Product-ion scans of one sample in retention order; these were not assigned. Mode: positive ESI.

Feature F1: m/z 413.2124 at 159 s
major, > 25 %: 411.197, 413.212. minor, ≤ 5 %: 209.043.

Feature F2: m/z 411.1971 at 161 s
major, > 25 %: 411.198. moderate, 5–25 %: 409.179.

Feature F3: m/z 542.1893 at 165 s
major, > 25 %: 137.059, 175.074, 245.075, 382.134, 383.144, 399.110. moderate, 5–25 %: 131.047, 138.061, 145.046, 163.074, 176.077, 177.052, 185.041, 186.070, 193.085, 219.099, 263.083, 325.141, 343.153, 366.071, 367.085, 381.098, 384.151, 400.112, 417.124, 539.172, 539.279, 540.189.

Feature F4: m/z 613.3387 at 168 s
major, > 25 %: 303.047. moderate, 5–25 %: 304.051, 613.341. minor, ≤ 5 %: 177.052, 305.053.

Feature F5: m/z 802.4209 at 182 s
major, > 25 %: 288.142, 306.152, 802.420. moderate, 5–25 %: 107.087, 127.038, 133.099, 144.102, 145.048, 147.115, 151.040, 177.052, 177.129, 203.181, 225.163, 241.068, 281.184, 289.144, 304.138, 305.138, 307.154, 308.155, 785.417. minor, ≤ 5 %: 145.102, 159.118.

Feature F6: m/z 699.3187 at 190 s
major, > 25 %: 521.270, 699.320. moderate, 5–25 %: 201.035, 203.049, 204.059, 287.054, 299.068, 300.077, 339.105, 423.231, 519.252, 522.271, 523.284, 696.238, 697.239. minor, ≤ 5 %: 358.145, 369.169, 383.140, 501.238.

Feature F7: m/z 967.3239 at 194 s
major, > 25 %: 137.059, 151.038, 175.073. moderate, 5–25 %: 125.062, 131.048, 147.077, 152.039, 163.072, 169.046, 176.077, 177.053, 268.076, 295.079, 313.092, 325.139, 343.155.

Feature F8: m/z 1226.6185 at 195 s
major, > 25 %: 450.196, 468.204. moderate, 5–25 %: 129.054, 133.099, 144.101, 145.102, 159.116, 161.130, 163.144, 201.162, 246.130, 269.221, 287.055, 288.142, 304.141, 306.153, 432.186, 451.201, 466.187, 469.209, 470.211, 614.273, 736.434, 754.436, 755.442, 922.379, 1208.599, 1226.625.

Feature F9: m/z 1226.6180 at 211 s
major, > 25 %: 468.206. moderate, 5–25 %: 129.054, 144.101, 306.153, 450.194, 451.199, 466.190, 469.209, 470.210, 1226.616. minor, ≤ 5 %: 107.085, 109.100, 127.038, 145.049, 147.064, 147.115, 159.115, 161.130, 215.175, 246.132, 289.047, 304.138, 467.193, 612.244, 614.264, 623.263, 756.451, 757.461.

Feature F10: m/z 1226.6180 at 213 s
major, > 25 %: 468.206. moderate, 5–25 %: 107.085, 127.037, 129.054, 135.115, 144.101, 145.051, 163.059, 177.163, 288.140, 306.150, 450.196, 451.197, 466.190, 467.191, 469.208, 614.263, 623.270, 1226.614. minor, ≤ 5 %: 119.085, 124.077, 159.116, 161.131, 163.149, 203.178, 470.215, 615.267, 738.438.

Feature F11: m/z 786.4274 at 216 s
major, > 25 %: 144.101, 468.206, 786.427. moderate, 5–25 %: 121.100, 149.131, 189.162, 246.132, 304.138, 306.153, 450.194, 451.197, 466.189, 469.209. minor, ≤ 5 %: 105.070, 107.087, 109.101, 115.038, 119.086, 123.117, 133.100, 135.115, 145.101, 147.115, 161.130, 186.113, 205.193, 467.194, 470.211.

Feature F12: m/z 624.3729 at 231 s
major, > 25 %: 622.028. moderate, 5–25 %: 306.153, 455.986, 477.988, 540.004, 558.014, 624.373. minor, ≤ 5 %: 121.100, 144.100, 189.162, 288.141, 304.137, 307.155, 331.954, 393.968, 413.977, 415.969, 457.975, 475.994, 541.000.

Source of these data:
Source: Capsicum annuum
Acquired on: maXis
Method: maXis QTOF, C18, positive mode
Material: fruit
Study: 3D Nightshade MaXis
MassIVE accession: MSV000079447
